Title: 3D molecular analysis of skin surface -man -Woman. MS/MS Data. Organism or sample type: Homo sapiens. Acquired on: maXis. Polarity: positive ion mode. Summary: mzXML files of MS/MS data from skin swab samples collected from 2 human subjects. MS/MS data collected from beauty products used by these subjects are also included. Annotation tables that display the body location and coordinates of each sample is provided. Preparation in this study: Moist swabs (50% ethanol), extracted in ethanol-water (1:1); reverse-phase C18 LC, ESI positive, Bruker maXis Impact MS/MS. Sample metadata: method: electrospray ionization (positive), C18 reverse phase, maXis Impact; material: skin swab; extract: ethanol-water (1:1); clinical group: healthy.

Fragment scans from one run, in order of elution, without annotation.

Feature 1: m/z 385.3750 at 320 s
M/Z | 83.9762 | 148.1171 | 187.0170 | 206.0206 | 219.1739 | 229.1109 | 233.1291 | 275.1634 | 277.1379 | 322.3196 | 327.2029 | 331.1969 | 338.3061 | 339.3136 | 341.3187 | 342.3255 | 351.3399 | 365.3550 | 369.2073 | 370.2140 | 383.3597 | 385.3733
Rel. Int. | 41 | 38 | 41 | 43 | 41 | 36 | 37 | 39 | 34 | 69 | 36 | 38 | 50 | 33 | 44 | 34 | 44 | 39 | 34 | 39 | 45 | 100

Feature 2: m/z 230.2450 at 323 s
M/Z | 123.1378 | 135.0638 | 169.0075 | 170.0649 | 189.1239 | 195.1379 | 211.1686 | 228.1987 | 228.2676 | 230.2462
Rel. Int. | 11 | 8 | 11 | 12 | 10 | 10 | 9 | 12 | 39 | 100

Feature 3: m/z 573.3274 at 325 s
M/Z | 128.0673 | 136.0859 | 153.0923 | 157.0853 | 213.0471 | 219.1178 | 228.1387 | 233.1230 | 245.1689 | 301.8255 | 318.0120 | 327.1703 | 331.1569 | 365.2065 | 381.2552 | 382.2351 | 385.2262 | 489.3489 | 555.3157 | 556.3146 | 561.2680 | 573.3338
Rel. Int. | 39 | 48 | 50 | 35 | 39 | 38 | 38 | 39 | 35 | 58 | 39 | 44 | 42 | 45 | 39 | 40 | 42 | 54 | 79 | 100 | 48 | 43

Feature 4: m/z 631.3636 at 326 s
M/Z | 191.1138 | 227.1343 | 233.0926 | 234.1422 | 320.1025 | 353.1815 | 389.2166 | 425.2188 | 427.2528 | 431.1576 | 435.1924 | 441.2117 | 455.2672 | 475.3571 | 542.2410 | 566.7323 | 596.3925 | 612.9442 | 613.2941 | 629.2731 | 629.3224 | 629.4229
Rel. Int. | 51 | 72 | 46 | 40 | 38 | 42 | 38 | 38 | 49 | 41 | 39 | 44 | 41 | 39 | 50 | 37 | 37 | 50 | 38 | 50 | 100 | 41

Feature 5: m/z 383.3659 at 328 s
M/Z | 185.1192 | 193.1248 | 195.1048 | 200.0594 | 218.8028 | 221.1555 | 252.1299 | 261.1112 | 267.7394 | 270.1679 | 272.6960 | 275.1534 | 291.0793 | 305.1751 | 314.2115 | 318.2890 | 338.3109 | 340.3238 | 368.2138 | 381.1010 | 381.2198 | 381.2824
Rel. Int. | 39 | 33 | 48 | 31 | 32 | 51 | 40 | 38 | 31 | 42 | 34 | 38 | 45 | 36 | 41 | 48 | 100 | 42 | 37 | 43 | 48 | 55

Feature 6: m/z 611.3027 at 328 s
M/Z | 91.0597 | 97.1054 | 107.0853 | 151.1092 | 163.0761 | 183.0510 | 191.1195 | 208.1403 | 213.0388 | 225.1189 | 233.9903 | 326.1889 | 326.8470 | 395.0186 | 409.2428 | 412.1267 | 421.2231 | 444.3041 | 569.7601 | 595.3099 | 608.3416 | 611.3079
Rel. Int. | 18 | 20 | 16 | 16 | 20 | 12 | 20 | 13 | 16 | 18 | 13 | 20 | 15 | 13 | 13 | 19 | 15 | 13 | 17 | 13 | 19 | 100

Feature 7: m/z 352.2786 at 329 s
M/Z | 111.0616 | 131.0876 | 146.9086 | 165.0953 | 179.1033 | 183.0267 | 191.0370 | 210.1235 | 239.1568 | 240.1621 | 240.2886 | 243.0206 | 245.0603 | 245.1631 | 269.2106 | 271.0916 | 283.0876 | 308.6659 | 334.2397 | 335.2228 | 350.2370
Rel. Int. | 86 | 22 | 49 | 74 | 94 | 78 | 88 | 74 | 67 | 76 | 37 | 100 | 59 | 76 | 25 | 65 | 74 | 51 | 63 | 92 | 45

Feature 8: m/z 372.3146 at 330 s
M/Z | 76.0526 | 134.0667 | 149.0975 | 207.1050 | 215.1268 | 232.2854 | 245.2223 | 254.2445 | 255.2560 | 272.9200 | 273.0778 | 275.1307 | 284.1669 | 313.7923 | 315.1052 | 318.0906 | 320.1813 | 321.2506 | 327.1853 | 332.2014 | 344.3358 | 354.2076
Rel. Int. | 61 | 64 | 65 | 53 | 53 | 49 | 64 | 100 | 86 | 32 | 54 | 38 | 61 | 57 | 30 | 62 | 27 | 43 | 45 | 27 | 41 | 51

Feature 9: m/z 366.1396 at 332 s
M/Z | 139.0530 | 149.0584 | 191.1578 | 207.0246 | 231.1338 | 267.1308 | 277.9868 | 303.1273 | 314.0106 | 323.1723 | 323.2046 | 328.9514 | 329.8870 | 331.6970 | 333.1957 | 333.2502 | 347.7454 | 348.2528 | 351.2579 | 363.2204 | 364.1843 | 366.1405
Rel. Int. | 47 | 52 | 47 | 44 | 46 | 41 | 61 | 48 | 49 | 44 | 48 | 50 | 39 | 56 | 58 | 51 | 57 | 66 | 41 | 49 | 48 | 100

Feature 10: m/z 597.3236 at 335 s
M/Z | 97.0327 | 161.0893 | 209.0858 | 268.2640 | 277.2208 | 283.1408 | 303.2312 | 321.2110 | 390.6984 | 393.2874 | 429.7330 | 467.6600 | 485.2542 | 493.4921 | 525.2694 | 552.2374 | 580.4412 | 581.3077 | 595.2848 | 595.3426 | 595.3551 | 597.3251
Rel. Int. | 23 | 23 | 24 | 25 | 27 | 25 | 28 | 33 | 28 | 27 | 32 | 28 | 27 | 27 | 23 | 25 | 23 | 26 | 27 | 37 | 37 | 100

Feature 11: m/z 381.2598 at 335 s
M/Z | 99.0388 | 135.0570 | 162.1014 | 194.1302 | 209.1146 | 213.1663 | 242.2297 | 267.1535 | 278.9699 | 280.2646 | 283.1642 | 286.8233 | 299.8855 | 313.0872 | 318.2961 | 322.2570 | 338.3038 | 339.3052 | 360.7209 | 363.2466 | 379.2491 | 381.2614
Rel. Int. | 59 | 59 | 50 | 51 | 40 | 40 | 42 | 46 | 74 | 66 | 45 | 55 | 42 | 40 | 41 | 43 | 75 | 48 | 40 | 42 | 51 | 100

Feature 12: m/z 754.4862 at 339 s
M/Z | 123.0849 | 196.1458 | 197.1394 | 203.0573 | 232.2091 | 233.0712 | 303.1220 | 303.1582 | 318.3012 | 335.1738 | 337.2188 | 337.2421 | 362.2646 | 429.0193 | 437.1933 | 438.1950 | 439.1985 | 440.4102 | 493.3591 | 636.3624 | 683.3870 | 723.4056
Rel. Int. | 6 | 6 | 6 | 6 | 7 | 7 | 6 | 7 | 6 | 6 | 6 | 7 | 6 | 6 | 100 | 34 | 8 | 8 | 6 | 6 | 6 | 6

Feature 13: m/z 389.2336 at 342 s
M/Z | 149.0229 | 170.1145 | 172.1740 | 198.1161 | 213.1141 | 247.0925 | 251.2301 | 277.1811 | 297.1517 | 304.1678 | 323.1831 | 324.9459 | 328.1721 | 341.1592 | 347.1110 | 355.2883 | 369.1949 | 369.2405 | 370.7428 | 371.3293 | 372.2504 | 389.2352
Rel. Int. | 41 | 33 | 37 | 37 | 33 | 46 | 35 | 41 | 41 | 33 | 42 | 36 | 33 | 33 | 33 | 43 | 34 | 100 | 37 | 46 | 33 | 87

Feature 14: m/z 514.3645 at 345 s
M/Z | 110.0735 | 111.0781 | 151.1113 | 175.1270 | 182.0905 | 185.1407 | 211.0964 | 213.1516 | 249.1520 | 317.1854 | 325.0675 | 329.2110 | 331.1640 | 373.1760 | 410.9670 | 429.2542 | 478.3425 | 479.3181 | 498.2472 | 499.2918 | 500.3241 | 514.3654
Rel. Int. | 19 | 23 | 18 | 27 | 22 | 21 | 23 | 22 | 20 | 18 | 22 | 19 | 28 | 19 | 19 | 21 | 22 | 21 | 19 | 18 | 19 | 100

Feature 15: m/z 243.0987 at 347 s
M/Z | 88.9241 | 110.0819 | 123.1114 | 125.0936 | 149.0947 | 153.1267 | 169.0801 | 171.1230 | 175.1482 | 180.1299 | 201.1107 | 213.1343 | 215.0359 | 221.0873 | 222.9676 | 225.1842 | 226.1859 | 226.2188 | 233.1260 | 235.0841 | 241.1373 | 243.0991
Rel. Int. | 30 | 34 | 27 | 29 | 25 | 33 | 32 | 35 | 19 | 26 | 27 | 40 | 24 | 31 | 27 | 16 | 21 | 22 | 21 | 19 | 27 | 100

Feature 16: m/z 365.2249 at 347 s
M/Z | 100.0017 | 121.0618 | 154.9844 | 159.9620 | 177.1214 | 250.1553 | 314.7867 | 321.6711 | 323.0862 | 327.1811 | 329.1750 | 329.2075 | 339.4113 | 345.1963 | 345.6735 | 347.1738 | 347.2516 | 349.2016 | 350.2326 | 355.1515 | 357.1912 | 363.1836
Rel. Int. | 67 | 56 | 89 | 64 | 53 | 100 | 46 | 69 | 67 | 49 | 53 | 50 | 47 | 47 | 60 | 57 | 75 | 57 | 47 | 58 | 68 | 67

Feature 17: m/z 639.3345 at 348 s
M/Z | 179.0153 | 181.0797 | 236.2118 | 241.1284 | 249.9574 | 268.0687 | 299.1968 | 314.3671 | 322.1108 | 323.1547 | 325.7072 | 337.1060 | 338.1089 | 359.2447 | 410.6934 | 414.8422 | 466.2669 | 501.9379 | 538.4570 | 636.3332 | 637.3939 | 639.3378
Rel. Int. | 18 | 15 | 19 | 17 | 16 | 14 | 14 | 19 | 14 | 20 | 21 | 87 | 52 | 19 | 15 | 17 | 15 | 19 | 15 | 17 | 18 | 100

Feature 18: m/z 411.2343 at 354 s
M/Z | 152.1163 | 211.0909 | 225.2652 | 227.7994 | 228.8972 | 265.0855 | 273.1139 | 311.1238 | 325.1973 | 338.1881 | 338.3089 | 339.1588 | 358.9316 | 364.2529 | 368.1492 | 373.0874 | 375.2326 | 389.2012 | 406.1441 | 409.0010 | 409.2044 | 411.2346
Rel. Int. | 8 | 16 | 7 | 7 | 16 | 3 | 21 | 20 | 24 | 8 | 13 | 12 | 20 | 15 | 20 | 14 | 15 | 21 | 5 | 8 | 19 | 100

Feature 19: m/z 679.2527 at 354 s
M/Z | 91.0558 | 109.0259 | 159.1151 | 181.1011 | 181.8223 | 223.1314 | 248.2140 | 281.1318 | 337.1045 | 338.1128 | 365.1353 | 365.7130 | 366.1399 | 367.2165 | 369.2499 | 391.2142 | 407.2278 | 439.3195 | 533.2186 | 645.4057 | 676.3848 | 677.3347
Rel. Int. | 22 | 20 | 18 | 19 | 18 | 15 | 22 | 18 | 98 | 48 | 100 | 18 | 28 | 35 | 16 | 15 | 19 | 22 | 20 | 17 | 25 | 18

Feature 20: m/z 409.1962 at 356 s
M/Z | 131.0532 | 154.9350 | 173.1312 | 179.0391 | 186.7803 | 191.1771 | 211.0995 | 218.1644 | 222.1541 | 223.9555 | 228.1900 | 255.2144 | 285.1740 | 311.1305 | 341.1298 | 356.1615 | 356.2328 | 391.1362 | 406.9826 | 407.2435 | 407.2512 | 407.3280
Rel. Int. | 60 | 55 | 64 | 83 | 64 | 64 | 55 | 90 | 69 | 55 | 76 | 69 | 62 | 88 | 62 | 79 | 79 | 79 | 50 | 100 | 62 | 55

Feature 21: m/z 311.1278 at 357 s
M/Z | 113.0546 | 142.9367 | 142.9621 | 155.1432 | 158.0098 | 160.9480 | 175.0272 | 211.1719 | 221.1142 | 227.1960 | 238.2995 | 245.0725 | 249.2058 | 256.1310 | 292.1910 | 296.2776 | 306.8744 | 309.1379 | 309.1939 | 311.1288
Rel. Int. | 20 | 43 | 22 | 17 | 30 | 23 | 25 | 8 | 19 | 21 | 21 | 15 | 23 | 28 | 20 | 10 | 16 | 31 | 14 | 100

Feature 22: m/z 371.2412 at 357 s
M/Z | 91.0615 | 93.0744 | 117.1026 | 127.1097 | 168.1163 | 173.1129 | 189.1105 | 227.1284 | 228.1299 | 255.2272 | 258.1545 | 264.1336 | 297.1381 | 297.1621 | 311.1339 | 335.2225 | 342.2373 | 343.1584 | 355.1744 | 365.4199 | 369.2919 | 371.2390
Rel. Int. | 14 | 20 | 17 | 20 | 21 | 22 | 24 | 15 | 17 | 19 | 15 | 14 | 16 | 13 | 20 | 19 | 15 | 17 | 16 | 18 | 15 | 100

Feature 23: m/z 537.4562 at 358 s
M/Z | 194.0833 | 209.0688 | 217.1487 | 219.8436 | 227.1662 | 255.1701 | 267.1506 | 280.2269 | 281.1319 | 281.2233 | 305.1755 | 333.1634 | 337.1313 | 341.2441 | 352.1952 | 362.2577 | 365.1234 | 411.2544 | 424.2267 | 535.2554 | 535.2987 | 535.3294
Rel. Int. | 17 | 18 | 13 | 17 | 17 | 14 | 13 | 100 | 18 | 31 | 14 | 13 | 17 | 15 | 13 | 16 | 16 | 15 | 16 | 17 | 20 | 13

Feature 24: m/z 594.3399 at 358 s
M/Z | 110.0717 | 123.0366 | 181.8009 | 191.1030 | 244.2197 | 249.0583 | 294.2122 | 323.2192 | 337.0510 | 337.1036 | 338.1119 | 369.1736 | 425.2276 | 428.2866 | 443.1972 | 454.9052 | 481.2602 | 524.7319 | 561.1086 | 591.4070 | 592.7001 | 594.3452
Rel. Int. | 12 | 12 | 14 | 14 | 14 | 11 | 12 | 12 | 13 | 100 | 25 | 11 | 12 | 14 | 14 | 11 | 12 | 11 | 12 | 11 | 13 | 11

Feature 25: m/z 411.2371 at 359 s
M/Z | 113.0674 | 119.0876 | 182.9998 | 194.7910 | 237.1427 | 301.2032 | 306.7143 | 326.1601 | 338.8988 | 351.2321 | 359.1690 | 359.2486 | 362.1782 | 381.6562 | 390.2151 | 403.1696 | 409.0827 | 409.2106 | 409.2258 | 409.2561 | 409.3233 | 411.2360
Rel. Int. | 6 | 10 | 6 | 10 | 8 | 8 | 6 | 8 | 6 | 6 | 6 | 10 | 6 | 7 | 7 | 7 | 6 | 7 | 11 | 10 | 7 | 100

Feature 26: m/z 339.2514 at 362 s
M/Z | 108.9967 | 157.0828 | 159.1174 | 229.1169 | 247.2239 | 248.0664 | 250.0956 | 279.1860 | 280.2013 | 281.1649 | 281.1883 | 294.2289 | 299.2034 | 301.1621 | 303.1688 | 303.3039 | 314.3315 | 321.1503 | 323.2295 | 335.1239 | 337.1046 | 339.2521
Rel. Int. | 8 | 13 | 10 | 15 | 14 | 14 | 14 | 12 | 13 | 10 | 10 | 12 | 19 | 12 | 11 | 13 | 9 | 14 | 13 | 9 | 100 | 25

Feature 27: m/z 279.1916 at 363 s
M/Z | 95.0801 | 111.0531 | 126.9257 | 135.1079 | 137.1258 | 149.0681 | 155.1060 | 168.0363 | 193.1276 | 197.2401 | 198.9152 | 201.0459 | 201.2011 | 203.0205 | 206.9959 | 233.0410 | 245.2313 | 263.2015 | 270.1515 | 274.2265 | 277.1643 | 279.1923
Rel. Int. | 21 | 27 | 23 | 24 | 24 | 25 | 19 | 26 | 23 | 20 | 23 | 22 | 25 | 26 | 19 | 22 | 19 | 47 | 19 | 21 | 26 | 100

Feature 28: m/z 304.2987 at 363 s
M/Z | 131.0851 | 185.1572 | 194.9519 | 212.2384 | 241.1993 | 255.0871 | 256.1213 | 264.2272 | 266.1752 | 273.3340 | 279.1860 | 284.2974 | 285.2979 | 286.1259 | 287.1200 | 287.2043 | 304.2971
Rel. Int. | 13 | 12 | 8 | 28 | 11 | 8 | 7 | 9 | 12 | 8 | 9 | 6 | 13 | 14 | 13 | 11 | 100

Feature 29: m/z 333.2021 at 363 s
M/Z | 149.0593 | 154.9449 | 158.9769 | 177.0552 | 187.0687 | 206.1149 | 231.1096 | 238.7820 | 252.2437 | 260.8669 | 266.1557 | 267.1958 | 291.1880 | 293.1953 | 304.2857 | 315.1958 | 316.1939 | 331.1801 | 331.2367 | 333.2025
Rel. Int. | 22 | 16 | 30 | 23 | 8 | 25 | 18 | 12 | 18 | 30 | 10 | 15 | 23 | 18 | 17 | 47 | 15 | 29 | 18 | 100

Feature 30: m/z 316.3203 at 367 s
M/Z | 91.9219 | 105.0313 | 105.0701 | 106.0376 | 149.0292 | 149.0576 | 149.1361 | 150.0612 | 161.1272 | 211.1948 | 248.9511 | 254.2771 | 266.2856 | 268.3128 | 280.2378 | 280.2943 | 296.2922 | 297.2958 | 298.3085 | 299.3131 | 308.8228 | 316.3159
Rel. Int. | 39 | 32 | 53 | 33 | 35 | 77 | 44 | 35 | 35 | 40 | 11 | 13 | 51 | 36 | 36 | 39 | 35 | 28 | 76 | 65 | 42 | 100

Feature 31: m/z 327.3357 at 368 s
M/Z | 97.0777 | 109.0985 | 124.0074 | 133.1026 | 149.0607 | 163.0784 | 173.0918 | 211.1514 | 227.0878 | 237.2159 | 245.2312 | 251.9402 | 263.1251 | 267.2705 | 282.2806 | 285.2814 | 296.2910 | 305.1611 | 307.1915 | 310.3026 | 325.3271 | 327.3341
Rel. Int. | 10 | 11 | 15 | 9 | 12 | 20 | 11 | 10 | 15 | 18 | 10 | 10 | 11 | 12 | 9 | 12 | 29 | 16 | 16 | 16 | 11 | 100

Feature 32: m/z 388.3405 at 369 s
M/Z | 97.1052 | 104.9905 | 109.1006 | 125.0981 | 136.9207 | 231.1307 | 243.1660 | 246.0797 | 263.1315 | 269.2468 | 270.2528 | 297.1961 | 303.1340 | 310.2760 | 310.9600 | 321.6569 | 323.1900 | 339.0447 | 370.2253 | 386.2997 | 386.3358 | 388.3424
Rel. Int. | 26 | 30 | 25 | 28 | 23 | 23 | 26 | 38 | 38 | 77 | 38 | 47 | 30 | 22 | 20 | 30 | 20 | 29 | 21 | 24 | 32 | 100

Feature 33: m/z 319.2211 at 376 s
M/Z | 133.0981 | 151.0674 | 187.8917 | 189.8090 | 201.0741 | 204.1366 | 209.1606 | 211.0300 | 217.9851 | 225.0738 | 236.2789 | 258.1575 | 277.0518 | 279.0397 | 299.3136 | 300.1923 | 302.1612 | 310.9250 | 317.2095 | 317.3062 | 317.3346
Rel. Int. | 86 | 90 | 37 | 78 | 65 | 59 | 75 | 53 | 45 | 80 | 31 | 71 | 43 | 84 | 47 | 53 | 55 | 41 | 67 | 45 | 100

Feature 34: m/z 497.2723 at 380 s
M/Z | 105.0721 | 123.1203 | 164.0508 | 227.0758 | 228.1087 | 233.2233 | 253.2062 | 265.1469 | 287.2717 | 305.2168 | 307.2265 | 348.1128 | 365.1458 | 417.0784 | 422.6739 | 428.2819 | 445.3655 | 483.3664 | 495.2743 | 495.2986 | 495.3773 | 497.2687
Rel. Int. | 31 | 24 | 27 | 22 | 29 | 23 | 31 | 25 | 27 | 33 | 31 | 29 | 23 | 27 | 36 | 29 | 25 | 25 | 34 | 37 | 33 | 100

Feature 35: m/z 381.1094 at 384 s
M/Z | 109.0964 | 129.0670 | 141.1661 | 163.1062 | 231.0519 | 231.2062 | 241.1929 | 249.2651 | 281.8025 | 295.2161 | 301.2171 | 301.8980 | 307.2611 | 322.3066 | 323.3438 | 325.3690 | 349.1828 | 363.1970 | 365.2368 | 379.1110 | 379.2470 | 381.1111
Rel. Int. | 50 | 56 | 45 | 54 | 54 | 54 | 58 | 58 | 40 | 42 | 50 | 58 | 48 | 58 | 46 | 45 | 44 | 58 | 42 | 49 | 100 | 92

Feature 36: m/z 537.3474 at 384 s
M/Z | 181.0579 | 209.1000 | 227.1297 | 227.1777 | 290.2105 | 312.2281 | 400.2287 | 403.2646 | 425.3169 | 445.7012 | 472.7263 | 478.6778 | 499.2918 | 501.3119 | 501.3708 | 515.1007 | 521.3397 | 522.2035 | 522.3218 | 534.3212 | 535.2728 | 535.3063
Rel. Int. | 79 | 69 | 49 | 39 | 51 | 72 | 46 | 80 | 61 | 69 | 49 | 100 | 56 | 69 | 69 | 51 | 57 | 54 | 57 | 70 | 56 | 67

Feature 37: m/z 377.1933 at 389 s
M/Z | 99.0488 | 106.0312 | 114.9673 | 181.1252 | 189.0367 | 192.0285 | 221.1438 | 222.2017 | 243.1508 | 275.1470 | 297.1553 | 297.2374 | 298.2480 | 299.2519 | 310.0485 | 311.2236 | 314.1730 | 336.2364 | 337.2006 | 367.2370 | 375.1130 | 375.2441
Rel. Int. | 9 | 10 | 8 | 8 | 8 | 9 | 8 | 9 | 11 | 9 | 12 | 100 | 29 | 13 | 10 | 10 | 10 | 8 | 7 | 12 | 7 | 14

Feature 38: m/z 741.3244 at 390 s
M/Z | 129.0988 | 142.9410 | 231.1731 | 244.1665 | 251.0975 | 258.8968 | 311.1286 | 319.2250 | 338.6529 | 365.1392 | 375.2592 | 399.1775 | 400.1819 | 401.1756 | 402.1745 | 402.3913 | 403.2431 | 504.7461 | 592.3020 | 738.3007 | 738.4564 | 739.4711
Rel. Int. | 7 | 14 | 7 | 8 | 7 | 8 | 8 | 8 | 7 | 11 | 7 | 100 | 53 | 22 | 10 | 13 | 7 | 9 | 8 | 8 | 9 | 9

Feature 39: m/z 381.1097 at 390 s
M/Z | 105.0293 | 189.0584 | 195.1465 | 237.0260 | 247.2364 | 247.7749 | 261.1144 | 297.2477 | 299.2585 | 316.0028 | 341.8579 | 344.3058 | 362.2421 | 365.1344 | 381.1049
Rel. Int. | 28 | 20 | 20 | 13 | 7 | 9 | 23 | 35 | 27 | 15 | 23 | 23 | 21 | 25 | 100

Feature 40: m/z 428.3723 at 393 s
M/Z | 111.1117 | 137.1303 | 160.9907 | 179.0043 | 184.1914 | 216.1346 | 218.9557 | 229.1438 | 249.1489 | 267.8499 | 272.2720 | 280.1378 | 289.9258 | 309.2180 | 309.2813 | 310.2826 | 319.1060 | 368.4274 | 402.2820 | 405.9550 | 408.4169 | 428.3716
Rel. Int. | 5 | 4 | 5 | 5 | 4 | 5 | 4 | 7 | 4 | 4 | 5 | 5 | 7 | 4 | 34 | 9 | 4 | 5 | 4 | 6 | 5 | 100

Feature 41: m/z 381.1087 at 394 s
M/Z | 134.9899 | 139.0787 | 143.0881 | 159.1198 | 176.1743 | 190.0969 | 191.1384 | 204.1364 | 253.1516 | 263.2315 | 280.2310 | 313.2137 | 322.1567 | 341.2140 | 351.2240 | 379.1632 | 379.2446 | 379.3648 | 381.1070
Rel. Int. | 13 | 21 | 25 | 24 | 19 | 23 | 24 | 12 | 18 | 24 | 27 | 16 | 3 | 16 | 14 | 10 | 31 | 17 | 100

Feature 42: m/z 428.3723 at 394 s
M/Z | 95.0858 | 113.0989 | 143.0119 | 209.1173 | 211.0935 | 233.1593 | 261.1754 | 268.0063 | 281.0346 | 300.1024 | 309.2762 | 310.2724 | 316.1689 | 317.1854 | 381.0880 | 393.9860 | 399.1027 | 400.2487 | 415.9530 | 418.3188 | 426.3557 | 428.3746
Rel. Int. | 11 | 9 | 11 | 11 | 9 | 9 | 13 | 9 | 12 | 9 | 22 | 8 | 10 | 9 | 9 | 12 | 12 | 12 | 6 | 9 | 32 | 100

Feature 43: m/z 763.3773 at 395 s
M/Z | 119.0793 | 151.0820 | 232.1909 | 284.3132 | 319.2838 | 321.1537 | 341.2663 | 342.2368 | 342.2690 | 342.3473 | 343.2612 | 353.2037 | 358.3807 | 365.1332 | 366.1415 | 387.3417 | 413.2620 | 416.0869 | 421.0384 | 421.2269 | 422.2284 | 423.2233
Rel. Int. | 8 | 7 | 7 | 8 | 7 | 7 | 63 | 8 | 23 | 7 | 7 | 8 | 9 | 34 | 10 | 9 | 7 | 9 | 8 | 100 | 21 | 8

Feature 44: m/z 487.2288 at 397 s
M/Z | 142.9376 | 154.9326 | 155.1036 | 193.0642 | 222.9738 | 239.0827 | 239.2345 | 276.7705 | 279.1963 | 291.1951 | 313.2107 | 319.2274 | 349.3285 | 357.1051 | 367.2943 | 383.2849 | 419.1707 | 420.1656 | 426.9899 | 442.1950 | 465.5065 | 487.2337
Rel. Int. | 12 | 13 | 15 | 11 | 11 | 12 | 11 | 12 | 10 | 11 | 10 | 10 | 11 | 9 | 9 | 11 | 10 | 10 | 12 | 10 | 12 | 100

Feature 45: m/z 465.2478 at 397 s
M/Z | 141.0576 | 199.1344 | 208.8529 | 209.1694 | 219.1711 | 229.1894 | 295.1721 | 340.1565 | 345.2411 | 365.1347 | 365.1917 | 385.2915 | 386.2911 | 386.8959 | 387.2953 | 395.2122 | 425.1904 | 447.3001 | 451.3757 | 457.2896 | 463.2613 | 463.3061
Rel. Int. | 6 | 8 | 7 | 8 | 6 | 7 | 8 | 6 | 7 | 6 | 8 | 100 | 13 | 5 | 6 | 4 | 6 | 5 | 6 | 7 | 7 | 5

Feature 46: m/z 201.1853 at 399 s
M/Z | 128.9495 | 135.0500 | 143.9991 | 171.0450 | 172.1165 | 188.1373 | 201.1851
Rel. Int. | 31 | 37 | 39 | 6 | 44 | 45 | 100

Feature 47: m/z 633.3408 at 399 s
M/Z | 142.9406 | 169.0802 | 175.1034 | 194.1135 | 208.9591 | 229.1982 | 261.1915 | 286.1932 | 307.2369 | 339.0631 | 339.0998 | 339.1599 | 340.1630 | 351.2465 | 355.3879 | 359.9727 | 365.1305 | 486.0129 | 489.2521 | 616.4476 | 628.3945 | 631.3917
Rel. Int. | 9 | 13 | 9 | 10 | 10 | 9 | 10 | 10 | 11 | 11 | 13 | 100 | 10 | 9 | 9 | 13 | 11 | 10 | 9 | 12 | 10 | 10

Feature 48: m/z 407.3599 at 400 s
M/Z | 142.9429 | 178.1134 | 179.1055 | 201.0711 | 233.1502 | 295.1682 | 308.2555 | 309.2530 | 339.1472 | 340.1633 | 345.4107 | 346.3080 | 347.3089 | 357.1948 | 360.2369 | 362.3062 | 370.2328 | 388.2314 | 389.2988 | 405.2655 | 405.3084 | 407.3612
Rel. Int. | 12 | 4 | 8 | 4 | 9 | 9 | 22 | 12 | 10 | 10 | 13 | 16 | 17 | 10 | 11 | 12 | 9 | 12 | 14 | 11 | 17 | 100

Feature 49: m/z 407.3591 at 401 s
M/Z | 108.0450 | 116.0989 | 133.1049 | 136.0627 | 142.9334 | 169.0775 | 185.1273 | 227.1987 | 239.1541 | 278.2223 | 293.1986 | 299.3238 | 308.2529 | 339.1562 | 340.1414 | 341.2048 | 346.3006 | 347.3023 | 374.2804 | 375.2206 | 378.7178 | 407.3579
Rel. Int. | 12 | 11 | 10 | 10 | 10 | 9 | 10 | 10 | 13 | 12 | 10 | 9 | 17 | 20 | 10 | 9 | 21 | 14 | 8 | 13 | 10 | 100

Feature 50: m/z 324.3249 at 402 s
M/Z | 99.0823 | 130.0730 | 131.0805 | 148.1170 | 168.9663 | 173.2175 | 195.1075 | 199.1651 | 201.1841 | 206.2062 | 221.1436 | 229.2253 | 248.9134 | 250.1175 | 256.8479 | 261.1529 | 285.1402 | 285.1637 | 305.2341 | 309.1691 | 322.2151 | 324.3264
Rel. Int. | 7 | 9 | 7 | 8 | 7 | 6 | 7 | 9 | 7 | 8 | 6 | 6 | 7 | 7 | 10 | 7 | 8 | 7 | 7 | 8 | 10 | 100

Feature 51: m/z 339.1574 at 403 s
M/Z | 106.0742 | 121.1012 | 141.0881 | 142.9386 | 165.1180 | 197.0444 | 221.1100 | 222.1214 | 239.1326 | 252.8034 | 255.0838 | 264.1656 | 279.1959 | 301.1381 | 318.6938 | 321.2393 | 331.2293 | 337.0175 | 337.1031 | 337.1892 | 337.2321 | 339.1544
Rel. Int. | 8 | 8 | 7 | 13 | 10 | 10 | 14 | 10 | 8 | 7 | 7 | 9 | 7 | 17 | 10 | 10 | 7 | 8 | 20 | 8 | 14 | 100

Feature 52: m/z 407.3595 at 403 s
M/Z | 145.0998 | 185.1327 | 211.7650 | 239.1369 | 252.9237 | 266.1913 | 271.1370 | 275.1599 | 291.1709 | 294.1912 | 297.1755 | 308.2494 | 317.1607 | 339.1646 | 343.2281 | 346.3062 | 347.3147 | 347.3518 | 357.1874 | 376.2159 | 389.3107 | 407.3550
Rel. Int. | 20 | 12 | 20 | 16 | 21 | 22 | 30 | 10 | 20 | 14 | 21 | 19 | 19 | 18 | 16 | 34 | 22 | 14 | 13 | 24 | 32 | 100

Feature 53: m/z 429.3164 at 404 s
M/Z | 92.8805 | 207.1420 | 253.2182 | 261.1852 | 271.9144 | 287.1975 | 301.1345 | 309.2147 | 309.2602 | 319.2058 | 324.2072 | 324.3239 | 325.3221 | 326.0338 | 326.3214 | 387.2049 | 391.0761 | 391.2729 | 426.3564 | 427.3104 | 427.3863 | 429.3172
Rel. Int. | 22 | 19 | 17 | 20 | 15 | 21 | 15 | 18 | 18 | 16 | 17 | 100 | 46 | 18 | 18 | 22 | 21 | 17 | 15 | 16 | 62 | 74

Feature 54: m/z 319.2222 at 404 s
M/Z | 105.0313 | 120.9480 | 135.1195 | 135.9868 | 143.0787 | 147.1231 | 151.0992 | 152.9741 | 165.1207 | 185.0894 | 195.1298 | 202.1678 | 207.1334 | 213.1634 | 218.2320 | 275.2096 | 279.2293 | 288.0887 | 297.0213 | 301.1345 | 301.2381 | 317.2139
Rel. Int. | 70 | 67 | 91 | 63 | 70 | 67 | 61 | 100 | 81 | 96 | 80 | 44 | 59 | 83 | 93 | 65 | 69 | 78 | 54 | 46 | 100 | 93

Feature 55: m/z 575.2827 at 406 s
M/Z | 142.9411 | 177.0550 | 191.1795 | 219.1736 | 221.0724 | 297.2267 | 317.1959 | 328.3483 | 348.2238 | 361.2044 | 366.1424 | 384.4716 | 407.2832 | 471.3366 | 495.4254 | 495.8464 | 520.2675 | 525.9303 | 554.3808 | 559.4017 | 573.3367 | 575.2828
Rel. Int. | 16 | 15 | 13 | 13 | 14 | 15 | 14 | 15 | 14 | 15 | 16 | 13 | 13 | 25 | 14 | 16 | 15 | 14 | 15 | 14 | 14 | 100

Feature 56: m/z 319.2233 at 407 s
M/Z | 90.0008 | 105.0149 | 219.1353 | 223.1814 | 233.1501 | 263.1216 | 301.2182 | 302.2258 | 316.9513 | 319.2266
Rel. Int. | 13 | 20 | 14 | 14 | 22 | 7 | 34 | 25 | 6 | 100

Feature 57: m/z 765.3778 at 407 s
M/Z | 109.1025 | 158.9591 | 183.0558 | 185.0459 | 203.0202 | 203.0515 | 283.0195 | 284.0273 | 287.0184 | 301.2101 | 336.2138 | 346.9362 | 373.1950 | 392.3606 | 395.2747 | 469.2662 | 479.2830 | 626.3201 | 679.3030 | 762.3645 | 763.4177 | 765.3723
Rel. Int. | 24 | 20 | 21 | 24 | 20 | 18 | 23 | 21 | 22 | 21 | 26 | 19 | 21 | 29 | 21 | 21 | 22 | 21 | 22 | 24 | 23 | 100

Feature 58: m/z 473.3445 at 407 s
M/Z | 127.0781 | 133.8452 | 179.0016 | 217.1217 | 239.1601 | 263.1151 | 315.1963 | 337.2291 | 347.1735 | 407.1547 | 407.6850 | 425.3455 | 426.2490 | 435.3495 | 438.7949 | 441.2540 | 451.1506 | 453.3304 | 460.0251 | 470.3706 | 471.3023 | 473.3386
Rel. Int. | 27 | 45 | 22 | 33 | 25 | 23 | 22 | 27 | 32 | 21 | 33 | 33 | 27 | 20 | 33 | 43 | 20 | 23 | 27 | 24 | 24 | 100

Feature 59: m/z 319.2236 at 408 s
M/Z | 171.1412 | 190.0475 | 204.2302 | 215.9942 | 224.0655 | 259.1592 | 261.0948 | 262.1959 | 282.9095 | 298.1918 | 299.2410 | 303.2130 | 317.1818 | 317.2101 | 319.2234
Rel. Int. | 10 | 5 | 3 | 5 | 9 | 7 | 5 | 6 | 7 | 10 | 4 | 4 | 3 | 5 | 100

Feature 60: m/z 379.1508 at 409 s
M/Z | 159.1148 | 161.1296 | 190.0942 | 195.1130 | 217.2040 | 223.1815 | 227.0937 | 245.0784 | 247.1361 | 254.2103 | 261.2139 | 263.0991 | 307.1565 | 314.3031 | 332.9811 | 333.1918 | 339.1492 | 342.2626 | 346.2287 | 377.2279 | 377.2722 | 379.1495
Rel. Int. | 7 | 6 | 7 | 6 | 5 | 5 | 7 | 7 | 8 | 5 | 7 | 5 | 6 | 6 | 6 | 6 | 12 | 7 | 12 | 5 | 8 | 100
